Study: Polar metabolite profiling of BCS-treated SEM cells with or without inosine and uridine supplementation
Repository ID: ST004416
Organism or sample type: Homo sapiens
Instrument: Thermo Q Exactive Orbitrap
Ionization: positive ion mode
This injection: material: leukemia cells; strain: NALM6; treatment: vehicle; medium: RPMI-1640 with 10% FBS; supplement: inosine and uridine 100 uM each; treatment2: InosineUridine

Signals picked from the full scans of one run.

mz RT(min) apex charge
255.009 10.94 6.6e4 -
233.065 10.94 4.5e4 -
529.080 10.96 7.2e4 -
290.240 10.96 6.7e4 -
118.065 10.96 4.5e4 -
307.077 10.98 6.0e5 -
190.035 10.98 5.6e5 -
263.054 10.98 8.1e4 -
144.029 10.98 5.9e4 -
171.096 10.98 5.1e4 -
268.104 10.98 5.1e4 -
172.061 10.98 5.0e4 -
229.045 11.00 2.4e5 -
319.077 11.00 1.8e5 -
303.082 11.00 1.3e5 -
269.038 11.00 9.1e4 -
147.080 11.00 6.5e4 -
196.060 11.00 6.2e4 -
172.097 11.00 4.8e4 -
125.038 11.02 1.2e5 -
507.098 11.02 1.2e5 -
118.089 11.02 1.1e5 -
388.048 11.02 1.1e5 -
200.040 11.02 6.9e4 -
162.040 11.02 6.6e4 -
322.295 11.02 6.3e4 -
230.971 11.02 5.9e4 -
243.050 11.02 5.9e4 -
502.244 11.02 5.5e4 -
228.232 11.02 5.4e4 -
195.025 11.04 4.9e5 -
617.696 11.04 2.2e5 -
156.991 11.04 1.9e5 -
157.989 11.04 9.6e4 -
115.964 11.04 7.2e4 -
166.065 11.04 6.9e4 -
245.066 11.04 5.4e4 -
225.072 11.06 5.1e5 -
706.225 11.06 3.7e5 -
619.166 11.06 2.6e5 -
175.144 11.06 1.9e5 -
228.975 11.06 1.5e5 -
82.014 11.06 1.1e5 -
310.087 11.06 9.2e4 -
124.041 11.06 7.3e4 -
158.986 11.06 7.3e4 -
264.054 11.06 6.9e4 -
613.158 11.06 6.5e4 -
168.066 11.06 6.1e4 -
495.096 11.06 5.9e4 -
229.973 11.06 5.7e4 -
322.076 11.08 9.3e5 -
277.102 11.08 3.8e5 -
706.368 11.08 2.3e5 -
283.186 11.08 2.3e5 -
590.089 11.08 1.6e5 -
236.051 11.08 1.3e5 -
270.001 11.08 7.5e4 -
197.023 11.08 7.4e4 -
199.015 11.08 5.3e4 -
168.990 11.10 9.2e4 -
264.047 11.10 7.9e4 -
131.053 11.10 5.9e4 -
220.133 11.10 5.2e4 -
259.092 11.12 1.3e5 -
467.996 11.12 9.4e4 -
147.029 11.12 9.3e4 -
164.091 11.12 6.8e4 -
227.128 11.12 6.2e4 -
396.198 11.12 5.8e4 -
200.128 11.12 5.7e4 -
461.207 11.12 5.5e4 -
620.168 11.12 5.5e4 -
138.076 11.12 5.1e4 -
251.047 11.12 5.0e4 -
368.315 11.12 4.9e4 -
248.076 11.14 2.7e5 -
323.080 11.14 1.1e5 -
184.066 11.14 9.4e4 -
823.762 11.14 8.7e4 -
263.049 11.14 8.5e4 -
117.113 11.14 8.4e4 -
286.055 11.14 8.2e4 -
310.310 11.14 6.2e4 -
161.165 11.14 6.2e4 -
340.027 11.16 2.1e5 -
348.055 11.16 1.1e5 -
433.039 11.18 2.9e5 -
988.514 11.18 6.7e4 -
415.028 11.18 6.4e4 -
409.098 11.18 5.7e4 -
617.947 11.20 7.1e5 -
427.087 11.20 4.5e5 -
618.198 11.20 4.0e5 -
618.323 11.20 3.9e5 -
158.081 11.20 6.3e4 -
285.069 11.20 5.9e4 -
154.086 11.20 5.7e4 -
376.087 11.20 5.5e4 -
340.348 11.20 5.1e4 -
127.061 11.20 4.7e4 -
410.073 11.21 8.0e5 1
245.077 11.21 5.8e5 1
203.150 11.21 5.6e5 1
249.071 11.21 3.5e5 -
409.077 11.21 2.0e5 -
142.939 11.21 1.7e5 -
618.574 11.21 1.3e5 -
411.113 11.21 1.0e5 -
432.042 11.21 8.8e4 -
455.021 11.21 7.0e4 -
333.021 11.21 6.1e4 -
269.211 11.21 6.0e4 -
747.100 11.21 4.8e4 -
268.103 11.21 4.5e4 -
705.938 11.23 2.7e5 -
188.116 11.23 1.2e5 -
375.223 11.23 1.1e5 -
442.099 11.23 7.3e4 -
353.324 11.23 6.2e4 -
299.013 11.23 6.0e4 -
305.268 11.23 5.7e4 -
228.123 11.23 4.8e4 -
617.822 11.25 5.0e5 -
259.021 11.25 2.0e5 -
183.029 11.25 1.7e5 -
274.055 11.25 1.6e5 -
823.427 11.25 9.8e4 -
216.196 11.25 6.6e4 -
164.920 11.25 6.2e4 -
312.092 11.27 3.7e5 -
277.055 11.27 1.9e5 -
215.081 11.27 1.6e5 -
184.082 11.27 8.6e4 -
277.031 11.27 8.0e4 -
95.060 11.27 6.4e4 -
180.175 11.27 6.2e4 -
294.115 11.27 5.9e4 -
280.100 11.27 5.8e4 -
328.109 11.27 5.6e4 -
388.254 11.27 4.8e4 -
618.072 11.29 6.5e5 -
706.511 11.29 1.7e5 -
486.109 11.29 9.2e4 -
212.106 11.29 6.9e4 -
212.087 11.29 6.7e4 -
287.039 11.29 5.7e4 -
364.098 11.31 4.4e5 1
365.082 11.31 3.2e5 -
528.941 11.31 1.2e5 -
184.065 11.31 8.8e4 -
568.095 11.31 6.3e4 -
577.413 11.31 4.6e4 -
621.938 11.33 1.4e5 -
706.798 11.33 7.5e4 -
716.982 11.33 6.2e4 -
144.138 11.33 6.0e4 -
165.018 11.33 5.4e4 -
151.050 11.33 5.3e4 -
317.049 11.35 5.5e5 1
564.998 11.35 1.3e5 -
184.007 11.35 6.7e4 -
968.944 11.35 6.0e4 -
256.227 11.35 5.5e4 -
192.138 11.35 4.5e4 -
706.081 11.37 3.7e5 -
444.031 11.37 3.2e5 -
356.082 11.37 2.2e5 -
97.029 11.37 2.0e5 -
618.448 11.37 2.0e5 -
990.915 11.37 1.9e5 -
97.027 11.37 1.7e5 -
569.953 11.37 1.0e5 -
291.975 11.37 8.3e4 -
227.212 11.37 7.1e4 -
502.244 11.37 6.7e4 -
159.157 11.37 5.8e4 -
228.232 11.37 5.5e4 -
985.968 11.37 5.4e4 -
124.041 11.37 4.7e4 -
523.972 11.39 7.2e5 1
297.056 11.39 5.9e5 1
698.970 11.39 2.2e5 1
331.007 11.39 1.6e5 -
305.050 11.39 1.5e5 -
528.926 11.39 1.5e5 -
370.097 11.39 8.2e4 -
333.002 11.39 8.2e4 -
720.953 11.39 7.1e4 -
561.968 11.39 6.5e4 -
97.991 11.39 6.2e4 -
184.140 11.39 6.2e4 -
389.032 11.41 4.9e5 1
256.030 11.41 4.8e5 1
289.980 11.41 1.8e5 -
193.034 11.41 9.6e4 -
352.087 11.41 9.1e4 -
522.933 11.41 7.6e4 -
435.219 11.41 7.6e4 -
383.217 11.41 6.1e4 -
393.290 11.41 5.4e4 -
213.094 11.41 5.0e4 -
504.006 11.43 1.5e5 -
405.007 11.43 1.4e5 -
524.956 11.43 1.4e5 -
790.621 11.43 5.6e4 -
139.002 11.43 5.6e4 -
542.116 11.43 5.4e4 -
263.054 11.43 4.9e4 -
353.324 11.43 4.5e4 -
230.990 11.45 1.2e5 -
384.295 11.45 6.1e4 -
290.977 11.45 5.9e4 -
280.066 11.45 5.4e4 -
335.060 11.47 8.5e4 -
236.998 11.47 6.6e4 -
165.051 11.47 5.7e4 -
240.152 11.47 5.1e4 -
269.029 11.49 1.1e5 -
216.019 11.49 1.0e5 -
363.066 11.49 8.7e4 -
455.102 11.49 7.5e4 -
506.257 11.49 6.3e4 -
358.367 11.49 5.4e4 -
417.969 11.51 2.3e5 -
264.071 11.51 1.6e5 -
439.939 11.51 1.0e5 -
416.985 11.51 8.1e4 -
618.573 11.51 6.8e4 -
305.268 11.51 5.3e4 -
161.096 11.51 5.2e4 -
292.066 11.51 5.0e4 -
322.992 11.53 6.1e5 1
357.042 11.53 1.8e5 -
286.054 11.53 6.0e4 -
341.003 11.55 3.4e5 -
163.148 11.55 4.5e4 -
606.084 11.57 2.0e5 -
254.211 11.57 5.2e4 -
362.985 11.59 1.3e5 -
450.066 11.59 4.6e4 -
427.100 11.61 7.4e4 -
163.079 11.63 1.2e5 -
710.792 11.63 8.6e4 -
368.082 11.63 8.2e4 -
181.090 11.65 1.2e5 -
194.102 11.65 5.8e4 -
267.083 11.65 5.7e4 -
461.207 11.65 5.1e4 -
274.274 11.65 5.1e4 -
137.071 11.65 4.9e4 -
161.165 11.65 4.7e4 -
127.061 11.67 5.5e4 -
247.045 11.67 4.8e4 -
369.249 11.69 1.9e5 -
112.050 11.69 9.1e4 -
378.066 11.71 5.5e5 -
621.819 11.71 1.2e5 -
249.024 11.73 4.9e5 1
286.980 11.73 1.6e5 -
212.106 11.73 5.6e4 -
100.039 11.73 4.9e4 -
266.050 11.75 8.0e5 1
621.317 11.75 3.7e5 -
271.006 11.75 3.1e5 -
320.061 11.75 2.3e5 -
527.941 11.75 1.4e5 -
823.427 11.75 1.0e5 -
184.066 11.75 7.4e4 -
560.126 11.75 6.0e4 -
585.122 11.75 5.9e4 -
342.043 11.75 5.9e4 -
280.100 11.75 5.8e4 -
268.104 11.75 5.8e4 -
294.115 11.75 5.3e4 -
440.103 11.75 5.0e4 -
227.128 11.75 4.5e4 -
709.790 11.77 6.0e5 -
621.568 11.77 2.6e5 -
546.988 11.77 2.5e5 -
382.078 11.77 1.7e5 -
398.995 11.77 1.3e5 -
185.129 11.77 1.0e5 -
488.125 11.77 5.8e4 -
292.988 11.77 5.2e4 -
393.290 11.77 5.2e4 -
603.928 11.77 4.9e4 -
400.089 11.79 8.1e5 1
383.021 11.79 5.3e5 1
286.248 11.79 1.1e5 -
522.988 11.79 9.9e4 -
212.106 11.79 5.8e4 -
158.045 11.79 4.8e4 -
118.065 11.79 4.5e4 -
543.959 11.79 4.4e4 -
399.092 11.80 2.1e5 -
405.044 11.80 1.6e5 -
507.962 11.80 1.5e5 -
379.069 11.80 9.1e4 -
427.026 11.80 5.9e4 -
381.082 11.80 5.7e4 -
248.040 11.80 5.3e4 -
827.922 11.82 3.5e5 2
710.506 11.82 2.2e5 -
993.506 11.82 1.9e5 -
251.046 11.82 5.5e4 -
455.021 11.82 5.5e4 -
233.027 11.82 5.5e4 -
705.795 11.84 1.3e5 -
823.761 11.84 1.3e5 -
823.595 11.84 1.3e5 -
181.991 11.84 6.8e4 -
831.920 11.84 6.3e4 -
829.089 11.84 5.3e4 -
240.142 11.84 4.7e4 -
710.219 11.86 5.5e5 -
827.755 11.86 1.6e5 -
828.757 11.86 1.5e5 -
993.104 11.86 9.0e4 -
823.929 11.86 8.5e4 -
370.097 11.86 4.8e4 -
993.706 11.88 1.7e5 -
206.055 11.88 1.6e5 -
302.243 11.88 1.6e5 -
988.113 11.88 6.2e4 -
409.059 11.88 5.6e4 -
425.287 11.88 4.7e4 -
709.647 11.90 2.6e5 -
438.220 11.90 7.0e4 -
218.988 11.90 6.6e4 -
831.751 11.90 6.2e4 -
429.289 11.90 5.8e4 -
320.001 11.90 5.7e4 -
239.066 11.90 4.9e4 -
993.305 11.92 1.2e5 1
345.050 11.92 1.2e5 -
463.071 11.92 8.4e4 -
828.089 11.94 4.8e5 -
176.139 11.94 3.5e5 -
993.907 11.94 1.3e5 -
284.991 11.94 1.1e5 -
423.017 11.94 9.0e4 -
448.232 11.94 5.9e4 -
402.087 11.96 9.3e5 1
407.043 11.96 7.3e5 1
243.965 11.96 4.3e5 1
480.098 11.96 2.0e5 -
321.045 11.96 1.2e5 -
396.394 11.96 1.0e5 -
485.053 11.96 9.9e4 -
259.939 11.96 6.6e4 -
368.315 11.96 4.5e4 -
710.076 11.98 6.9e5 -
424.101 11.98 4.9e5 1
304.023 11.98 1.3e5 -
443.304 11.98 6.4e4 -
190.163 11.98 5.6e4 -
367.050 12.00 1.0e5 -
343.026 12.00 7.5e4 -
994.107 12.02 8.8e4 -
435.076 12.02 7.3e4 -
189.160 12.04 5.9e5 -
828.256 12.04 5.0e5 -
621.192 12.04 2.7e5 -
232.043 12.04 1.1e5 -
158.081 12.04 5.7e4 -
709.933 12.06 8.2e5 -
828.590 12.06 2.3e5 -
621.066 12.06 1.5e5 -
831.920 12.06 8.0e4 -
247.088 12.06 6.6e4 -
752.513 12.06 5.1e4 -
271.226 12.06 4.8e4 -
180.175 12.06 4.7e4 -
464.940 12.08 7.1e4 -
230.027 12.08 6.9e4 -
327.032 12.08 5.5e4 -
106.050 12.08 5.0e4 -
305.268 12.08 4.5e4 -
621.442 12.10 4.5e5 -
710.363 12.10 3.8e5 -
157.080 12.10 1.9e5 -
286.055 12.10 5.5e4 -
184.082 12.10 4.5e4 -
334.076 12.12 1.2e5 -
475.069 12.12 7.4e4 -
365.082 12.12 5.5e4 -
385.061 12.12 5.4e4 -
138.076 12.12 4.7e4 -
621.693 12.14 2.3e5 -
536.006 12.14 1.1e5 -
710.791 12.14 6.8e4 -
250.051 12.14 5.9e4 -
168.066 12.14 5.5e4 -
411.056 12.14 5.4e4 -
242.211 12.14 4.7e4 -
407.985 12.14 4.5e4 -
463.121 12.16 6.6e4 -
618.448 12.16 6.5e4 -
746.604 12.16 5.5e4 -
